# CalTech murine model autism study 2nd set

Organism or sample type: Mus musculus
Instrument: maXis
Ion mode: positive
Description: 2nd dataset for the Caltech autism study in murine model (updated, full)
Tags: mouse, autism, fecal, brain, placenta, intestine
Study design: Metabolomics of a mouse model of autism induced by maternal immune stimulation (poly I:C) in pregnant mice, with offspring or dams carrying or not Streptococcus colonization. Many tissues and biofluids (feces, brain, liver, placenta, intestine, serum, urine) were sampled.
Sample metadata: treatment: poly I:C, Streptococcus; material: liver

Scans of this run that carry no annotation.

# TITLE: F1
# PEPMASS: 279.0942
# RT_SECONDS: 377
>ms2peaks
128.0635|62 135.0555|39
153.1317|42 163.9734|26
171.1196|41 173.0535|35
179.0692|36 183.0353|50
192.9956|27 201.0482|240
202.0481|51 204.0754|32
213.1219|35 219.0563|186
223.0227|35 224.0835|36
228.1442|41 242.0176|53
255.1505|39 261.1748|30
263.1162|26 273.0334|29
279.0964|999

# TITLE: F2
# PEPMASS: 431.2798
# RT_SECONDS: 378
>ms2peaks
85.0672|155 134.0261|100
135.1161|173 136.9469|123
168.0530|114 173.1351|128
197.9476|224 209.0968|160
212.9120|119 217.1160|114
224.0111|137 237.0824|146
237.1109|324 239.0482|146
253.1915|123 270.9372|96
293.1718|360 305.0914|110
340.2318|128 340.8372|105
346.8235|155 348.0060|119
349.1287|192 355.2316|169
360.7007|110 373.0197|110
373.2702|123 374.1125|132
393.9877|155 397.0379|96
403.0916|128 411.2381|196
412.2429|114 413.2925|119
429.2667|178 431.2762|999

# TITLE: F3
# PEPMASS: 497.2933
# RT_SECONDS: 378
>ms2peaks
126.0228|97 147.1187|121
153.0868|83 159.1187|207
161.1342|144 165.1171|86
175.1465|166 185.1288|94
187.1579|88 201.1586|144
208.0656|86 220.9434|86
227.1805|210 253.7192|99
255.2103|86 268.2358|108
269.2253|105 291.2369|110
316.9332|91 340.9906|97
354.1828|102 355.2664|105
367.2023|94 382.3153|110
383.4102|113 398.8817|99
399.3253|226 400.3377|138
417.3386|999 418.3408|177
423.2119|86 463.2659|110
464.2848|441 465.2921|124
482.3130|138 497.2935|135

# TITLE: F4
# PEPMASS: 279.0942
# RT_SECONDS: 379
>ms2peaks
81.0722|104 107.0884|41
121.0319|107 149.0138|69
171.0408|66 190.9974|95
195.0591|63 201.0504|255
211.9984|91 219.0568|54
223.1940|60 235.1593|44
243.0287|57 257.2371|123
258.1965|44 262.1358|85
267.8847|54 277.1383|47
279.0982|999

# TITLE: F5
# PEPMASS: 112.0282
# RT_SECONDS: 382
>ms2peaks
75.0080|62 84.0165|158
90.0169|89 93.0205|580
94.0192|135 97.0096|220
98.0072|121 98.9920|98
99.0204|263 106.0283|53
112.0275|999

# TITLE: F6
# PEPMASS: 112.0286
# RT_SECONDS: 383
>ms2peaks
84.0153|124 88.0209|50
90.0118|126 93.0194|634
94.0190|43 97.0193|74
99.0199|262 100.0249|57
106.0359|112 112.0285|999

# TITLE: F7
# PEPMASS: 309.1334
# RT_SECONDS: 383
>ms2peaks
83.0853|51 85.1077|52
102.0539|68 130.9697|54
149.0133|117 157.0956|35
167.0214|28 183.0009|37
188.1210|35 195.9924|52
198.0951|33 206.9976|28
208.8554|23 208.9456|52
209.0090|52 215.0359|51
217.1262|47 224.0206|39
225.0134|35 230.0142|37
234.0272|45 235.1677|42
239.1782|35 252.8941|31
258.0399|59 260.1184|33
262.1558|44 273.1004|33
278.1450|59 284.0497|31
290.0254|39 307.0273|47
309.1310|999

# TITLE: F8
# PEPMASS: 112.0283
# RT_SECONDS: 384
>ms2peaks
75.0087|139 84.0149|126
84.1051|88 90.9459|43
93.0188|151 97.0295|66
98.9897|66 99.0219|159
100.0253|68 112.0285|999

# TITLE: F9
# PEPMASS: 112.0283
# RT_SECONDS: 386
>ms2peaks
84.0175|27 87.0037|22
89.0042|30 91.0175|38
93.0197|195 94.0158|39
97.0123|30 99.0206|71
102.0300|30 103.0246|24
106.0153|24 106.0318|29
112.0278|999

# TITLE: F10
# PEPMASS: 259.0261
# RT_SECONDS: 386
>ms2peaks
83.0206|94 96.0884|86
131.0022|515 134.0173|90
149.0140|522 158.9917|60
166.9648|56 167.0210|240
168.0799|124 172.0302|105
176.0442|49 184.9663|86
184.9906|571 185.0226|98
186.0381|86 186.9819|79
187.0835|120 198.9720|68
202.9888|135 203.0648|68
203.9304|56 213.9707|64
214.0499|94 217.7635|45
223.0480|999 224.0545|195
227.2009|64 228.0419|94
229.0439|64 240.2753|131
241.0576|94 252.1477|105
255.0807|60 257.2064|53
257.2636|75 259.0262|364

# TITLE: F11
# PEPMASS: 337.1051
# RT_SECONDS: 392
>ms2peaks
125.0186|56 125.0937|30
149.0931|46 162.9590|54
163.1120|47 167.0203|32
185.0448|44 210.1835|56
226.9374|51 233.0234|54
244.0609|46 258.9625|28
260.9321|54 262.9715|47
263.0028|82 272.0918|42
273.2244|39 279.1872|33
281.0189|58 282.8965|53
290.0946|46 292.0256|25
292.0481|19 293.0546|25
293.7004|58 294.9054|37
294.9683|37 299.1963|70
317.2111|21 319.2001|58
332.1597|21 335.0366|28
335.1798|47 335.2201|112
337.1049|999

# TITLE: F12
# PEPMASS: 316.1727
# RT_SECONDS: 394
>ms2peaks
136.0570|66 149.0589|253
165.0887|55 175.1134|45
190.1115|49 191.0204|55
192.0090|45 205.0806|68
205.1016|45 208.0279|43
219.1095|47 220.1404|40
224.1279|62 232.1028|76
233.1307|162 235.9519|47
238.9983|60 242.1374|179
252.1372|127 254.1335|57
255.1580|45 257.1229|47
270.1520|999 271.1549|76
271.1734|81 272.1398|59
275.0400|42 275.1343|43
276.9799|79 279.1531|459
298.1546|60 301.2162|55
307.1180|42 311.1223|53
314.0201|51 314.1453|47

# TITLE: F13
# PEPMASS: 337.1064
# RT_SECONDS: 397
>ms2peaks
97.0282|43 107.0884|59
123.1199|37 127.1108|70
133.0655|106 151.1063|52
166.9839|56 169.0178|39
186.0056|59 193.1563|48
195.0629|43 213.0131|46
215.1570|56 217.0401|39
223.0526|33 226.9017|52
230.9936|52 235.1092|67
250.0158|70 257.0842|80
259.0761|46 263.0089|30
271.1246|39 274.1611|48
277.2124|37 281.1880|33
289.1837|33 289.2100|56
292.0374|76 309.1491|96
319.1796|41 327.0536|100
335.0725|65 335.1969|126
337.1020|999

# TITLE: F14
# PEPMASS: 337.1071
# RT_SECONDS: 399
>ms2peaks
134.0054|48 145.0511|65
151.0094|111 151.0984|70
154.9444|87 169.0126|87
179.1536|75 183.0224|29
189.1296|99 206.9986|39
209.1288|80 220.8196|51
225.1554|65 227.0446|65
240.9425|48 244.0093|77
257.2526|72 258.2306|82
263.0164|77 266.0947|53
272.1411|58 272.1696|41
276.9204|39 277.0628|60
287.0654|51 289.9279|29
292.2020|72 301.2276|65
318.0820|46 320.3001|51
335.1783|55 335.2176|138
337.1057|999

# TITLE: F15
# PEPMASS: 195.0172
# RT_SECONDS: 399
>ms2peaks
98.0533|423 112.0135|461
112.0288|999 131.0018|365
135.0427|865 149.0091|788
157.0357|634 167.0238|480
173.0214|211 177.0044|423
195.0168|596

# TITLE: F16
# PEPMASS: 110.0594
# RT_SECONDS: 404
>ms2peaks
79.0210|96 87.0033|860
96.0070|678 98.0164|460
99.0119|191 105.0144|209
110.0605|999

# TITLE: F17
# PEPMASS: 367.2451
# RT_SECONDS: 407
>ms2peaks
97.1067|92 145.0634|61
179.0640|92 197.9684|53
201.0106|55 204.9236|74
216.0837|84 217.0400|50
219.9772|53 224.1979|58
256.9006|76 258.9015|47
263.0431|40 263.0887|66
266.9502|76 272.9327|50
276.9126|47 276.9434|61
277.0217|45 294.9995|90
301.1422|50 301.2415|66
323.1933|40 351.1689|50
351.2238|92 365.1047|71
365.1378|253 365.1817|71
365.2661|82 367.2501|999

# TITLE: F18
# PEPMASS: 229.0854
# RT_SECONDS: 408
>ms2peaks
112.9882|126 126.0551|84
140.9580|76 142.9905|84
147.0446|105 152.9952|164
154.9466|92 155.0259|50
157.0004|118 159.0448|239
168.0596|101 173.0646|71
175.0408|71 181.9451|84
185.0853|118 191.9588|130
200.0443|88 201.0554|113
202.1060|122 209.0622|185
211.0805|80 229.0857|999

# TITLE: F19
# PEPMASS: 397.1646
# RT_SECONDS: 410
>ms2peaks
95.0588|60 116.0370|46
133.1023|53 159.0423|90
166.9799|51 172.1176|70
177.0092|44 184.0283|48
187.1475|48 190.0515|68
197.9613|80 201.0539|44
210.9757|39 216.0506|56
217.2000|51 218.0912|44
234.0890|68 235.1733|44
236.8908|53 254.1991|46
255.2042|65 259.2026|80
281.2198|65 282.0136|44
302.9313|48 315.9422|77
324.2226|65 331.1681|60
334.1392|104 339.9313|82
341.1607|65 350.1085|82
371.2069|87 379.2952|53
391.3807|41 397.1635|999

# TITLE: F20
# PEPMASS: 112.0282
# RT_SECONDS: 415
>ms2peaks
79.0168|26 84.0169|74
90.0163|49 90.9411|20
93.0196|252 97.0075|32
97.0275|24 99.0199|151
102.0244|69 106.0189|34
108.0252|25 112.0283|999

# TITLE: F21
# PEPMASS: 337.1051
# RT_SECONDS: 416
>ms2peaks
111.0786|63 130.9939|46
133.0363|51 147.0829|58
151.0981|56 155.1087|61
157.8512|46 171.0962|63
175.1103|53 185.0064|73
185.0296|68 195.1060|87
221.9872|68 223.0990|44
224.9115|39 226.1621|39
228.0009|85 235.0919|58
244.9484|53 252.0352|78
256.0339|39 262.9888|58
263.0048|51 263.1407|61
292.1670|56 293.0479|109
294.9874|82 299.1689|63
300.0765|51 301.2221|51
310.8981|75 316.1098|80
335.2229|783 337.1026|999

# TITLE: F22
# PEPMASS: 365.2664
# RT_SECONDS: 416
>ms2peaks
99.1015|114 131.0062|110
151.0688|114 158.9965|75
164.9857|142 167.0239|87
169.9843|90 171.0335|51
175.1347|138 184.8605|63
191.1086|98 195.0755|90
202.8975|43 220.0288|90
225.9902|122 240.9398|75
247.0731|114 257.0201|126
261.0403|87 295.0541|63
309.0956|55 311.3098|67
314.0292|98 315.1272|83
318.8966|63 321.1406|98
322.0125|110 322.9695|106
327.2327|59 329.0359|79
332.0754|106 334.2550|55
345.2733|98 358.9123|106
363.2910|102 365.2679|999

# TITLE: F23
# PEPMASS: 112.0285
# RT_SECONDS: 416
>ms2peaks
79.0140|21 81.0109|28
84.0156|69 89.0039|28
90.0147|68 93.0197|316
97.0096|40 98.0078|45
99.0191|121 102.9973|27
106.0225|28 109.0129|40
112.0283|999

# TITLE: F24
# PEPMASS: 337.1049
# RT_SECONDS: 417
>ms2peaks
109.1019|31 129.0907|64
151.1094|57 169.0261|47
184.9894|40 185.1285|73
200.9269|59 228.1210|85
228.9138|52 229.2116|40
238.0291|78 239.0197|47
243.1766|54 244.9156|87
244.9745|66 247.1235|57
261.0462|45 263.0090|80
266.1742|49 274.1572|38
275.0404|33 281.0211|52
281.1642|40 282.0938|75
284.8979|42 287.1765|66
290.1474|71 291.1794|54
293.0569|115 294.9572|35
296.3332|75 322.9965|75
331.8565|38 333.7855|40
335.2192|631 337.1033|999

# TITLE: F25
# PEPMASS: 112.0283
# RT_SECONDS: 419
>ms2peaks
84.0149|152 88.0193|39
93.0194|403 96.0096|45
97.0530|25 99.0229|126
106.0092|49 106.0276|59
109.0199|67 112.0277|999

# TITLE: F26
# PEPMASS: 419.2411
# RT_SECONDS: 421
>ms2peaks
116.0587|17 119.0856|102
120.0827|22 136.9186|19
148.0675|19 158.0520|25
166.0809|17 186.9765|18
197.1221|34 204.9325|19
218.1450|24 219.1850|24
222.9393|20 229.9113|17
247.1531|22 257.0072|28
261.1179|37 271.1300|22
279.0066|28 290.1220|22
301.1268|17 335.8927|14
341.2041|13 344.2690|14
347.9226|13 358.9058|14
361.1468|20 371.9741|19
384.2878|16 394.9956|15
401.3384|16 409.0547|17
415.1635|39 416.7306|15
417.3564|16 419.2399|999

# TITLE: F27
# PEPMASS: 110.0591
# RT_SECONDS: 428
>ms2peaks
84.0171|273 86.9572|389
87.0029|999 88.0075|400
91.0256|252 93.0422|242
96.0085|683 97.0272|210
99.0164|358 108.0183|358
110.0589|704

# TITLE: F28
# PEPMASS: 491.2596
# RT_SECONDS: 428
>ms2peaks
76.0222|77 87.0453|66
167.0067|53 191.1792|45
211.1461|43 246.9941|49
250.0195|62 261.9333|49
263.2065|66 275.9446|45
276.9311|43 319.1848|124
321.9890|53 337.9669|81
342.8875|66 370.9928|45
376.2288|62 376.9476|77
395.2753|53 397.0897|58
402.9730|75 404.0270|58
406.3091|71 408.2209|45
411.0230|66 412.1218|45
414.2644|45 426.1817|83
444.1364|62 445.1483|92
445.4672|56 454.3196|45
484.5257|51 485.9057|53
489.2510|51 491.2588|999

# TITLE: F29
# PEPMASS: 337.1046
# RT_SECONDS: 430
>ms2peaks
81.0352|111 167.0212|155
170.9607|107 180.0554|54
202.1176|95 205.1648|38
206.9691|63 209.0456|44
218.0350|57 222.9982|38
237.9845|95 245.0318|89
247.0919|63 247.9961|149
263.0003|120 270.0375|126
270.9239|60 275.1979|54
276.1066|92 279.0451|38
280.9031|70 280.9355|44
289.1661|79 290.1652|82
294.1825|101 301.2225|63
321.1343|63 335.1692|51
335.1996|111 337.1038|999

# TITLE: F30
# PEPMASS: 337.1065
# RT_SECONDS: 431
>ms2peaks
130.9503|42 131.1127|35
137.0086|48 149.0124|41
152.0819|51 167.0061|41
169.0281|48 175.0701|26
176.0074|33 177.1505|39
187.0287|30 195.0813|37
223.0425|55 228.0842|58
263.0067|97 271.0141|35
276.9989|35 277.0598|25
279.1302|41 303.1090|33
318.1854|48 335.1899|21
335.2251|122 337.1041|999
